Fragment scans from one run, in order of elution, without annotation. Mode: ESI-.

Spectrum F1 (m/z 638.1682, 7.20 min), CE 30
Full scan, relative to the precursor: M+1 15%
big peaks: m/z 61.9886
mid-size peaks: m/z 59.0114,141.0163,281.0806

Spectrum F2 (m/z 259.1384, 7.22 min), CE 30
big peaks: m/z 145.0987,156.1093,214.9104,240.9162
mid-size peaks: m/z 59.0113,130.9520,131.0830,174.9373
small peaks: m/z 42.0005,98.9907,113.0329,132.9452,199.1636

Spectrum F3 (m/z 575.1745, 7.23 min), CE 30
big peaks: m/z 455.1360
mid-size peaks: m/z 59.0131,113.0229,131.0325,131.0391,141.0163,265.1512,281.0853,455.1812,512.8749,530.8262
small peaks: m/z 87.0075,89.0273,149.0415,161.0437,281.0995,331.1409,474.8762,538.8437,575.1773

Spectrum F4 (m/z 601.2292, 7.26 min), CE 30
big peaks: m/z 601.2328
mid-size peaks: m/z 557.2966,584.2040
small peaks: m/z 59.0131,241.1080,244.0948,265.1497,355.1344,441.1009,486.2040,486.2210,522.8274,557.3099,583.2061,583.2748

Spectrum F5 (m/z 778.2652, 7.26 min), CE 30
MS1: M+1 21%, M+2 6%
big peaks: m/z 778.2753
small peaks: m/z 61.9834,61.9917

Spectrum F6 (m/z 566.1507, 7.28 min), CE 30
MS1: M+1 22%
big peaks: m/z 61.9880
small peaks: m/z 59.0153,89.0218,141.0209,143.0395,161.0382,566.1546

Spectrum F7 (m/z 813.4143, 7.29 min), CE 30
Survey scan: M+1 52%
big peaks: m/z 813.4222
small peaks: m/z 61.9928,795.4170

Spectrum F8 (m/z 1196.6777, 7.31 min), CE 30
big peaks: m/z 1196.6851
small peaks: m/z 1044.8192,1095.7310

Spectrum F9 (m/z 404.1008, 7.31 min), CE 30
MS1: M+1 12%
big peaks: m/z 61.9884
small peaks: m/z 59.0149,265.1547

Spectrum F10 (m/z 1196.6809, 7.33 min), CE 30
big peaks: m/z 1196.6957
small peaks: m/z 1078.7633,1087.1866,1094.0199

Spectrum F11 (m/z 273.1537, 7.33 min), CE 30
big peaks: m/z 116.9282
mid-size peaks: m/z 145.0980,158.1285,236.8619,254.8752
small peaks: m/z 43.0717,43.9288,44.0470,44.0558,44.9752,58.0292,59.0161,61.9878,99.9272,116.9672,130.9520,158.1441,188.9386,211.1585,212.1415,219.8665,228.9421

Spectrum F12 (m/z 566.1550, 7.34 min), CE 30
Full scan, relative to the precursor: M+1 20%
big peaks: m/z 61.9885
small peaks: m/z 161.0470,566.1494

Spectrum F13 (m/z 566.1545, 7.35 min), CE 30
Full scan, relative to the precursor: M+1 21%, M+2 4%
big peaks: m/z 61.9886
small peaks: m/z 566.1547

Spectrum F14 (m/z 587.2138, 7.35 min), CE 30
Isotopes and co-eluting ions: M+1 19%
big peaks: m/z 587.2139
small peaks: m/z 114.0202,141.0206,358.1493,407.0757,455.1654,506.8946,569.1960

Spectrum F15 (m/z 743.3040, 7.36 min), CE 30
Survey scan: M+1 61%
big peaks: m/z 743.3113
small peaks: m/z 141.0080,563.0836,725.3872

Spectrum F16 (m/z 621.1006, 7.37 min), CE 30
big peaks: m/z 116.9296
mid-size peaks: m/z 99.9268,502.8431,538.8674,577.2566
small peaks: m/z 145.0966,603.2166

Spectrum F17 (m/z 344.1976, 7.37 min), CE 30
big peaks: m/z 145.1008,172.1501

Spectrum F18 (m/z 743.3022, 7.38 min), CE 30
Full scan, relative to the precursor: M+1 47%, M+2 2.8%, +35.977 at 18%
big peaks: m/z 743.3101
small peaks: m/z 238.8890,563.0779

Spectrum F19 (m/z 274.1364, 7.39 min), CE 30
big peaks: m/z 117.9277,145.0988,159.8958
mid-size peaks: m/z 61.9884,116.9280,124.0142,125.0234,127.0502,127.0621,128.0337,145.0617,177.8996,186.1643,211.0617,212.1416
small peaks: m/z 59.0119,82.0301,84.0428,158.1271

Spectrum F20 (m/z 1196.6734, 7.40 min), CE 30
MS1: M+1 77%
big peaks: m/z 1196.6908
small peaks: m/z 439.8498

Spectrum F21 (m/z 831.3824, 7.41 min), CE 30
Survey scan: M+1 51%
big peaks: m/z 831.3868
small peaks: m/z 141.0205,542.2518,560.2578,640.2385,649.2545,716.7341,769.3843,800.3742,813.3735,813.4089

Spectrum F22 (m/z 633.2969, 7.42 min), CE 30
big peaks: m/z 633.2980
mid-size peaks: m/z 569.3018
small peaks: m/z 59.0138,141.0142,493.0561,542.2746,569.2696,615.0320,618.2885

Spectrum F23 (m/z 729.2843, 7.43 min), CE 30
big peaks: m/z 729.2882
small peaks: m/z 59.0125,484.1846,641.2555,711.2390,711.2838,712.2703

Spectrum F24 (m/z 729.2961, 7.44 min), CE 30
big peaks: m/z 729.2865
small peaks: m/z 59.0140,61.9897,669.0605

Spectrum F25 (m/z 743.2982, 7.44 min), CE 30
big peaks: m/z 743.3080
small peaks: m/z 59.0141,141.0198,672.2767,725.2800

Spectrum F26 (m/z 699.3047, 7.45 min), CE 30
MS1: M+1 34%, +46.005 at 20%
big peaks: m/z 699.3079
mid-size peaks: m/z 681.2899
small peaks: m/z 141.0146,265.1436,421.1841,439.1875,456.2270,536.1907,536.2151,543.2128,554.2214,606.2924,637.2417,657.2733,681.3430

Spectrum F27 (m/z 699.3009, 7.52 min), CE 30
big peaks: m/z 681.2838,699.3021
small peaks: m/z 154.0610,282.0999,421.1725,439.1746,439.1961,536.2043,575.4205,681.3185,681.3398

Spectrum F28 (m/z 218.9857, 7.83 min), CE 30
big peaks: m/z 59.0137
mid-size peaks: m/z 61.0195,130.9528,136.9387,175.0103
small peaks: m/z 80.9142,100.9746,119.0203,132.9774,157.0165,158.9832

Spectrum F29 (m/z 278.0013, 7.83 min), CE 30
big peaks: m/z 61.9890
mid-size peaks: m/z 259.9166
small peaks: m/z 59.0179,241.9162

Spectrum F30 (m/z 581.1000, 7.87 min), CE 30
big peaks: m/z 581.0958
small peaks: m/z 519.4446

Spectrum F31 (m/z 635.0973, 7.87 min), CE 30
big peaks: m/z 575.0908
mid-size peaks: m/z 531.0870,537.1595,557.0599,617.0725,617.1057
small peaks: m/z 515.1591

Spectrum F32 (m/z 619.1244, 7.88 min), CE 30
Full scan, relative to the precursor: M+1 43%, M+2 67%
big peaks: m/z 559.1118
small peaks: m/z 141.0178,536.7976,575.2540,578.1015,601.0800

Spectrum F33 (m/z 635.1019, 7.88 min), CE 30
big peaks: m/z 575.0943
mid-size peaks: m/z 515.1666,531.0797,537.1560,617.0753,635.1035
small peaks: m/z 59.0128,141.0159,179.0587,531.1149,557.0984,594.9151

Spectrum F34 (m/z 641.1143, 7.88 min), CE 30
big peaks: m/z 581.0906
mid-size peaks: m/z 559.0952,559.1198,604.8049,606.2379,606.9620,641.1212
small peaks: m/z 141.0132,481.1447,558.8403,596.7374,607.3251,610.0515,610.8299

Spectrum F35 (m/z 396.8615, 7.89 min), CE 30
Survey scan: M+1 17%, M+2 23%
big peaks: m/z 59.0152,378.8494
mid-size peaks: m/z 116.9298,316.8497

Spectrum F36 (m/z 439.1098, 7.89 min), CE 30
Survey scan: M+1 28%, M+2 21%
big peaks: m/z 265.1471

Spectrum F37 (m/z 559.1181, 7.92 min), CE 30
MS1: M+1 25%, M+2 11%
big peaks: m/z 559.1179
small peaks: m/z 128.0349,265.1539,279.0415,279.0606,301.0296,412.0501,430.0630,430.0815,430.0904,497.1271,515.1373,541.1193,541.1498

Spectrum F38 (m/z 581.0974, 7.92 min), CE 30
big peaks: m/z 581.1006
small peaks: m/z 537.1417

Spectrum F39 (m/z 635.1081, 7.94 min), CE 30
big peaks: m/z 575.0865
mid-size peaks: m/z 537.1396
small peaks: m/z 141.0159,408.1052,513.0850,515.1591,531.0932,542.4904,617.0635

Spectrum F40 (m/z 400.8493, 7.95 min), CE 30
big peaks: m/z 340.8263
mid-size peaks: m/z 260.8597
small peaks: m/z 59.0143,340.8600

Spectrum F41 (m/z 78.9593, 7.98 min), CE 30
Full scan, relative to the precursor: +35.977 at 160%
big peaks: m/z 78.9591
mid-size peaks: m/z 61.9657,62.9651

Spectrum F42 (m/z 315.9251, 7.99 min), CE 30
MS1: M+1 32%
big peaks: m/z 61.9893
mid-size peaks: m/z 59.0115,116.9265,159.8894,172.9611,176.8940,194.9051,215.9798,234.9259
small peaks: m/z 113.0333,141.9252,161.0235,231.8961

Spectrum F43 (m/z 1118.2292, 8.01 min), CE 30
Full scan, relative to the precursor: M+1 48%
big peaks: m/z 1118.2394
small peaks: m/z 296.9865,1038.2570,1038.3014

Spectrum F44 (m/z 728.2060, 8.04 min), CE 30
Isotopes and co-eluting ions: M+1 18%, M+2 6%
big peaks: m/z 728.2142
mid-size peaks: m/z 61.9878
small peaks: m/z 443.1399

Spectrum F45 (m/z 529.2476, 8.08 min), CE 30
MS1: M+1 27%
big peaks: m/z 414.2195,529.2448
mid-size peaks: m/z 210.0444,225.0448,242.0765,282.9380,286.1617,402.8465,494.2869,512.2175
small peaks: m/z 96.0059,141.0113,172.1242,241.0904,414.2321,511.3048

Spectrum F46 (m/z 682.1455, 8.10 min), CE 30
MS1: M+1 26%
big peaks: m/z 682.1528
mid-size peaks: m/z 553.1143
small peaks: m/z 59.0138,396.0676,563.9017,664.1494

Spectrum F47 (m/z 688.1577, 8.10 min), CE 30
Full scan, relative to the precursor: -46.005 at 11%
big peaks: m/z 688.1649
mid-size peaks: m/z 670.1543
small peaks: m/z 141.0188,559.1133,625.8721

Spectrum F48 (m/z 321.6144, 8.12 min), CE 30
big peaks: m/z 128.0347
small peaks: m/z 112.0366,169.0982

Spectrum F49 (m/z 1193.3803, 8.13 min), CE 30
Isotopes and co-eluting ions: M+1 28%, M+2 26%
big peaks: m/z 1133.3629
small peaks: m/z 1133.4907

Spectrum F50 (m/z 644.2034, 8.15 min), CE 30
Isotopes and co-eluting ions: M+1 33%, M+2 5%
big peaks: m/z 644.2017
small peaks: m/z 128.0369,239.0680,515.1512,556.2542,600.2305,600.2770,626.1755,626.1998

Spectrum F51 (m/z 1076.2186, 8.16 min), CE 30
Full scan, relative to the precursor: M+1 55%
big peaks: m/z 1076.2301
small peaks: m/z 952.7786,964.3463,981.6187,996.2676,1072.8370

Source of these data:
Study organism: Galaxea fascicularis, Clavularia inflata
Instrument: ABI Sciex 6600 TripleTOF
Study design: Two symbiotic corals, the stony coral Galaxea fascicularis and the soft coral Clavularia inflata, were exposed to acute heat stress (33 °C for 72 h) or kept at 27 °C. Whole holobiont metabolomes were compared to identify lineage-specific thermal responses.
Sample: method: HILIC, negative mode; material: whole coral holobiont; time: 72 h; treatment: control (27 °C); chromatography: HILIC; ACQUITY UPLC BEH Amide (100 x 2.1mm,1.7um)
Study: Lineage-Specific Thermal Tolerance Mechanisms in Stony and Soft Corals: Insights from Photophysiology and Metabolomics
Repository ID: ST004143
